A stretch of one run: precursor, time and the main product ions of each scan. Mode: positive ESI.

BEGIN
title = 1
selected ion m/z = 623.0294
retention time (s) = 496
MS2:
245.936 [7.9]
247.934 [10.2]
269.939 [16.4]
274.939 [9.3]
287.953 [9.8]
289.950 [17.9]
291.938 [11.3]
331.959 [16.2]
373.964 [13.7]
393.973 [40.1]
413.983 [21.6]
415.977 [23.9]
416.956 [9.0]
455.990 [17.8]
457.982 [11.0]
475.994 [23.1]
477.991 [41.2]
540.007 [100.0]
541.016 [10.4]
558.018 [45.2]
621.428 [17.2]
623.034 [85.6]
END

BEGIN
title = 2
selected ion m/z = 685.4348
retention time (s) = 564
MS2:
609.404 [2.3]
685.435 [100.0]
END

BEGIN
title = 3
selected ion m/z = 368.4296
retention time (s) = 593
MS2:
203.928 [7.3]
285.891 [7.5]
324.332 [13.6]
325.342 [7.7]
368.427 [100.0]
END

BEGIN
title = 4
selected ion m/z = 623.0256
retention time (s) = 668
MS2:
245.946 [22.5]
250.911 [30.6]
289.941 [23.8]
331.951 [25.9]
373.975 [28.6]
393.960 [20.4]
455.996 [19.7]
475.997 [47.0]
477.985 [31.3]
478.982 [20.4]
540.003 [45.6]
541.006 [34.0]
558.014 [62.6]
600.599 [26.5]
623.033 [100.0]
END

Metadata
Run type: standard
Material: retention time standard mix
Study: 3D Nightshades Soils, Blanks, Standards
Tags: Plants, Soil, Untargeted Metabolomics, Metabolomics
